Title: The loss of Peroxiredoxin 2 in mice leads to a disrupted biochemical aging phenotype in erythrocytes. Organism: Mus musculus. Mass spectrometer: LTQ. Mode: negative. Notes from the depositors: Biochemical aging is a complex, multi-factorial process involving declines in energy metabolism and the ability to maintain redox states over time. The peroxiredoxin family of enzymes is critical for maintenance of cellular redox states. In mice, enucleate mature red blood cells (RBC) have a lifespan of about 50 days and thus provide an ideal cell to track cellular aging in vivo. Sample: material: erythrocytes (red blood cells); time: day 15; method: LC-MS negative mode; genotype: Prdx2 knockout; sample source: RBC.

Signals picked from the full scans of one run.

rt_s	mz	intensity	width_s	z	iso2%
336	558.8	7.6e3	5	-	-
336	260.1	7.5e3	3	-	-
336	880.4	7.2e3	2	-	-
336	619.4	5.8e3	5	-	-
336	882.6	1.5e4	3	-	-
336	476.3	1.4e4	3	-	-
336	408.6	1.3e4	6	-	-
336	505.3	1.2e4	2	-	-
336	374.6	1.1e4	2	-	-
336	130.2	1.1e4	2	-	-
336	573.2	1.1e4	3	-	-
336	667.3	1.0e4	5	-	-
336	854.3	9.3e3	3	-	-
336	729.4	8.4e3	3	-	-
336	680.7	7.8e3	3	-	-
336	494.5	7.0e3	5	-	-
336	902.2	6.9e3	2	-	-
336	503.3	6.1e3	3	-	-
336	597.4	4.8e3	3	-	-
337	571.7	1.4e4	2	-	-
337	528.4	1.3e4	2	-	-
337	723.5	1.3e4	3	-	-
337	632.5	1.2e4	5	-	-
337	574.5	1.2e4	2	-	-
337	763.5	1.1e4	3	-	-
337	223.2	1.1e4	9	-	-
337	216.4	1.1e4	3	-	-
337	709.6	9.4e3	6	-	-
337	580.4	7.1e3	7	-	-
337	624.9	6.7e3	3	-	-
337	702.9	6.5e3	2	-	-
337	773.6	1.5e4	3	-	-
337	441.6	1.5e4	3	-	-
337	575.4	1.5e4	2	-	-
337	967.9	1.4e4	2	-	-
337	193.3	1.4e4	2	-	-
337	430.4	1.4e4	2	-	-
337	433.3	1.1e4	2	-	-
337	414.3	1.0e4	2	-	-
337	428.2	9.0e3	7	-	-
337	588.5	8.8e3	3	1	-
337	504.4	8.5e3	2	-	-
337	583.6	8.1e3	2	-	-
337	672.9	5.3e3	3	-	-
337	705.4	4.6e3	4	-	-
337	670.4	3.6e3	3	-	-
337	191.3	1.5e4	3	-	-
337	842.6	1.4e4	2	-	-
337	244.2	1.4e4	2	-	-
337	225.2	1.3e4	3	-	-
337	245.2	1.2e4	4	-	-
337	126.2	1.0e4	4	-	-
337	906.5	9.3e3	2	-	-
337	746.4	8.2e3	4	-	-
337	821.9	8.1e3	4	-	-
337	752.5	7.3e3	6	-	-
337	616.3	6.5e3	3	-	-
337	505.6	5.7e3	7	-	-
338	878.2	1.3e4	2	-	-
338	195.2	1.2e4	5	-	-
338	481.5	1.1e4	4	-	-
338	822.6	1.0e4	2	-	-
338	644.6	9.5e3	6	-	-
338	510.0	8.3e3	2	-	-
338	844.2	8.1e3	12	-	-
338	780.0	7.3e3	4	-	-
338	608.7	7.2e3	4	-	-
338	488.4	5.9e3	2	-	-
338	110.2	4.1e3	6	-	-
338	981.6	3.2e3	2	-	-
338	721.4	1.5e4	3	-	-
338	740.5	1.4e4	5	-	-
338	861.2	1.3e4	3	-	-
338	438.4	1.2e4	2	-	-
338	412.7	1.1e4	3	-	-
338	703.5	7.9e3	4	-	-
338	630.3	7.9e3	4	-	-
338	722.9	7.8e3	5	-	-
338	375.4	7.4e3	2	-	-
338	246.2	5.7e3	6	-	-
338	830.8	1.4e4	2	-	-
338	599.4	1.0e4	3	-	-
338	338.7	1.0e4	3	-	-
338	371.1	1.0e4	5	-	-
338	237.1	9.5e3	3	-	-
338	449.5	8.5e3	5	-	-
338	249.3	8.4e3	3	-	-
338	628.9	8.2e3	3	-	-
338	520.2	7.8e3	2	-	-
338	768.4	7.4e3	8	-	-
338	742.6	7.4e3	13	-	-
338	615.4	6.9e3	2	-	-
338	902.6	6.3e3	3	-	-
338	612.8	4.2e3	4	-	-
339	859.2	1.5e4	4	-	-
339	506.0	1.4e4	4	-	-
339	512.5	9.2e3	3	-	-
339	569.9	9.2e3	2	-	-
339	847.2	8.9e3	3	-	-
339	886.3	8.6e3	6	-	-
339	414.7	8.4e3	2	-	-
339	294.2	8.1e3	6	-	-
339	855.4	8.0e3	6	-	-
339	273.2	7.7e3	2	-	-
339	595.4	7.1e3	4	-	-
339	904.3	6.3e3	2	-	-
339	758.2	6.2e3	3	-	-
339	679.5	4.9e3	5	-	-
339	826.4	4.5e3	3	-	-
339	538.6	1.1e4	5	-	-
339	887.6	9.4e3	3	-	-
339	272.3	7.6e3	3	-	-
339	421.2	6.7e3	14	-	-
339	440.1	6.5e3	3	-	-
339	607.7	5.4e3	8	-	-
340	215.2	1.4e4	18	-	-
340	226.3	1.1e4	2	-	-
340	388.5	9.9e3	5	-	-
340	358.4	8.2e3	8	-	-
340	498.3	8.0e3	2	-	-
340	889.1	7.0e3	7	-	-
340	438.8	5.9e3	6	-	-
340	431.7	5.4e3	4	-	-
340	600.1	5.1e3	2	-	-
340	264.3	5.0e3	4	-	-
340	551.6	4.0e3	4	-	-
340	581.4	3.9e3	3	-	-
340	407.4	1.4e4	5	-	-
340	187.2	1.3e4	48	-	-
340	178.3	1.2e4	4	-	-
340	882.1	7.6e3	5	-	-
340	593.8	7.4e3	2	1	-
340	238.3	6.9e3	9	-	-
340	374.7	6.6e3	3	-	-
340	596.3	3.6e3	3	-	-
340	571.1	3.4e3	4	-	-
340	105.9	1.5e4	4	-	-
340	862.4	1.4e4	3	-	-
340	441.4	1.2e4	4	-	-
340	887.2	1.1e4	5	-	-
340	300.4	1.0e4	4	-	-
340	419.4	9.4e3	8	-	-
340	231.2	8.7e3	12	-	-
340	288.4	7.9e3	3	-	-
340	428.9	4.9e3	1	-	-
340	868.3	4.9e3	6	-	-
340	741.6	4.8e3	4	-	-
340	837.4	4.8e3	4	-	-
340	389.4	4.7e3	4	-	-
340	382.3	4.3e3	3	-	-
340	654.0	4.2e3	3	-	-
340	611.3	4.0e3	6	-	-
340	260.0	3.8e3	4	-	-
340	289.3	3.3e3	5	-	-
341	761.6	1.4e4	4	-	-
341	398.8	1.4e4	7	-	-
341	397.3	1.3e4	4	-	-
341	280.4	1.2e4	40	-	-
341	267.3	1.1e4	4	-	-
341	418.5	1.1e4	17	-	-
341	884.1	9.9e3	3	-	-
341	779.5	8.2e3	4	-	-
341	355.0	7.8e3	4	-	-
341	464.2	6.6e3	8	-	-
341	646.7	6.6e3	6	-	-
341	541.6	5.2e3	4	-	-
341	877.6	9.0e3	13	-	-
341	636.4	7.6e3	2	-	-
341	891.8	6.2e3	7	-	-
341	360.5	6.1e3	14	-	-
341	472.4	5.3e3	2	-	-
341	194.2	5.2e3	29	-	-
341	385.4	5.1e3	12	-	-
341	427.7	5.1e3	4	-	-
341	521.3	4.9e3	8	-	-
342	739.5	1.4e4	7	-	-
342	379.3	1.3e4	3	-	-
342	803.5	1.3e4	6	-	-
342	870.5	8.2e3	4	-	-
342	869.4	7.1e3	5	-	-
342	352.3	6.2e3	7	-	-
342	905.9	5.5e3	10	-	-
342	881.4	4.7e3	2	-	-
342	668.1	3.3e3	4	-	-
342	475.5	1.2e4	4	-	-
342	128.2	8.7e3	6	-	-
342	379.5	8.6e3	5	-	-
342	640.7	6.3e3	4	-	-
342	305.3	6.1e3	27	-	-
342	691.0	4.5e3	4	-	-
342	507.9	3.8e3	3	-	-
342	514.2	1.3e4	2	-	-
342	472.7	1.3e4	1	-	-
342	393.5	1.1e4	5	-	-
342	234.2	9.7e3	6	-	-
342	861.6	9.6e3	3	-	-
342	452.6	9.1e3	4	-	-
342	176.2	8.4e3	3	-	-
342	802.6	7.9e3	4	-	-
342	846.6	7.4e3	4	-	-
